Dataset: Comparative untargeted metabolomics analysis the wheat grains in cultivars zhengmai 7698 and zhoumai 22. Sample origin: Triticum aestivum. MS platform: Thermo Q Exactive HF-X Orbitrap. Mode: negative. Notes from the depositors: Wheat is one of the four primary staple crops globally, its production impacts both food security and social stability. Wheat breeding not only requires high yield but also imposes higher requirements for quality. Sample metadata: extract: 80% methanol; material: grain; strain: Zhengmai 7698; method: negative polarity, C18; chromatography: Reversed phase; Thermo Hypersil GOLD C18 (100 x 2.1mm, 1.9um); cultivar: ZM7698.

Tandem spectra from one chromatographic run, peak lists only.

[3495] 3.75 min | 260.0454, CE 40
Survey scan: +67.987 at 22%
m/z        I(rel)
=====================
260.046    100
230.038    18
221.845    28
216.850    13
216.841    12
158.841    14
130.086    66

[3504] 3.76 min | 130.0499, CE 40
m/z        I(rel)
=====================
115.897    68
112.265    66
65.881     62
62.399     100
52.833     67

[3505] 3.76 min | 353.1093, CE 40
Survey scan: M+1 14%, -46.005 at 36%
m/z        I(rel)
=====================
300.995    32
238.292    28
228.218    27
219.280    100
219.254    59
102.949    33
54.999     22

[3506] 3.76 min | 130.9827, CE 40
m/z        I(rel)
=====================
89.439     97
82.784     96
73.721     100

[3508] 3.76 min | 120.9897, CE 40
m/z        I(rel)
=====================
64.937     100

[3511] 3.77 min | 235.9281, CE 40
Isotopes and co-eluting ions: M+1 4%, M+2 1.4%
m/z        I(rel)
=====================
216.118    100
216.091    68
152.997    24
146.924    15
132.990    17
120.998    15
103.920    19

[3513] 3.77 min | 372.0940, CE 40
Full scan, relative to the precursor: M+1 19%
m/z        I(rel)
=====================
372.098    62
359.094    45
300.980    46
280.185    39
249.065    48
233.779    46
214.896    100
214.844    47
136.853    40
122.025    47
71.059     40

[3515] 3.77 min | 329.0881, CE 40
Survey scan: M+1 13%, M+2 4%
m/z        I(rel)
=====================
329.092    100
300.989    91
198.938    36
167.035    29
122.037    46
119.035    33
101.024    48
89.024     42
59.013     70

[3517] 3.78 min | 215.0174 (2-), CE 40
m/z        I(rel)
=====================
430.466    21
393.695    23
374.363    21
221.538    36
221.515    41
218.211    24
215.018    31
190.729    23
187.289    20
170.902    100
147.067    59
147.030    29
142.908    56
139.825    19
126.913    89
112.400    21
87.008     27
72.992     25
71.013     38
69.025     20
61.988     31
59.013     22

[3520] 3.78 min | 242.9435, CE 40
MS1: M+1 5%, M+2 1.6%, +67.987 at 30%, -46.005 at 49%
m/z        I(rel)
=====================
174.955    100
147.825    3
146.960    70
118.966    12

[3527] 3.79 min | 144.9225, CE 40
m/z        I(rel)
=====================
114.876    80
105.887    82
90.296     75
81.062     74
62.361     100
61.273     80

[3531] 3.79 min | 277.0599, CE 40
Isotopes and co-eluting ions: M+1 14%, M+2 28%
m/z        I(rel)
=====================
249.026    12
214.247    100
214.221    53
187.026    21
172.954    10
149.816    10
95.917     9
89.090     10

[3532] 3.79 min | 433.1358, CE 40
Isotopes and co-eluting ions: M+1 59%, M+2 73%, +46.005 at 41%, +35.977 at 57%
m/z        I(rel)
=====================
323.102    61
322.350    53
319.677    54
300.994    69
232.837    45
214.246    51
214.230    100
50.990     38

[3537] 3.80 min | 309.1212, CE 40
m/z        I(rel)
=====================
309.117    100
304.730    17
301.000    49
146.083    31
128.050    13

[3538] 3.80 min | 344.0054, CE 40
m/z        I(rel)
=====================
248.024    24
219.892    100
215.668    18
190.574    19
182.391    18
164.784    20
158.716    20
120.990    18
94.834     20
83.542     18
72.177     18
52.862     18
51.325     19
50.824     17

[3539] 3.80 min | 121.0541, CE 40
m/z        I(rel)
=====================
108.465    91
63.014     75
62.367     100

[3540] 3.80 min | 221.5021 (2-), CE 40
m/z        I(rel)
=====================
301.005    23
217.524    11
215.010    100
206.024    12
192.928    73
177.915    11
176.934    10
174.920    41
158.924    12
62.401     17
59.013     11

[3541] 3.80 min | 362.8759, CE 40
m/z        I(rel)
=====================
300.986    64
215.064    46
215.006    100
214.955    55
99.925     49
59.956     49

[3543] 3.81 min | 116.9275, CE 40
m/z        I(rel)
=====================
116.929    100
108.241    22
77.606     21
64.204     21
62.378     33
62.052     21
50.799     21

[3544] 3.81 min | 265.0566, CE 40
m/z        I(rel)
=====================
216.770    44
186.001    42
174.824    37
113.024    56
112.985    60
89.024     51
87.957     36
59.013     100

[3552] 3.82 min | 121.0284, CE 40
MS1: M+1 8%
m/z        I(rel)
=====================
121.028    100
118.845    6
75.670     6
60.912     5

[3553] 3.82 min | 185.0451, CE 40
m/z        I(rel)
=====================
165.001    16
156.957    55
156.894    97
154.008    19
141.093    14
140.961    49
140.945    14
140.899    100
121.011    19
116.929    56
109.858    15
101.005    17
81.872     16

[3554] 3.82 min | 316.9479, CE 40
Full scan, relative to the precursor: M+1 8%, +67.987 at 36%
m/z        I(rel)
=====================
300.987    32
245.019    11
215.191    100
121.125    9
112.985    59

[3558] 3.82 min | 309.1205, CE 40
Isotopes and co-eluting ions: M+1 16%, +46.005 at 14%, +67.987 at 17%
m/z        I(rel)
=====================
300.979    28
220.068    13
217.190    100
146.082    23
78.048     11

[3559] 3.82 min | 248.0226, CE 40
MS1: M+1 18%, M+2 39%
m/z        I(rel)
=====================
217.210    80
217.158    57
205.050    62
191.934    100
186.024    86
113.085    62
58.910     57

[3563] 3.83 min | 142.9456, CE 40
m/z        I(rel)
=====================
122.443    61
73.164     66
69.018     75
62.372     100
57.296     56
57.125     63

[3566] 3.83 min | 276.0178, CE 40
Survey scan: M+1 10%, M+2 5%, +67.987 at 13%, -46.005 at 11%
m/z        I(rel)
=====================
248.023    65
232.030    14
230.014    12
217.143    40
217.118    14
204.035    14
186.022    100
181.899    9
102.948    30

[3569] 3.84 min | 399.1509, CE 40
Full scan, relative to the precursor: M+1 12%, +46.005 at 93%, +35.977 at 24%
m/z        I(rel)
=====================
399.155    100
300.982    64
237.099    46
161.046    49
119.034    29
115.944    33
101.024    44
100.894    29
71.013     46
59.013     40

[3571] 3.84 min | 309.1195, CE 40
m/z        I(rel)
=====================
309.119    100
300.997    28
260.758    20
146.082    43
71.961     18
60.007     15
59.013     20

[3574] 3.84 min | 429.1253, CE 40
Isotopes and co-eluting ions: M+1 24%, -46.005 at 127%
m/z        I(rel)
=====================
308.047    12
300.999    31
259.052    13
233.159    14
215.957    32
215.930    100
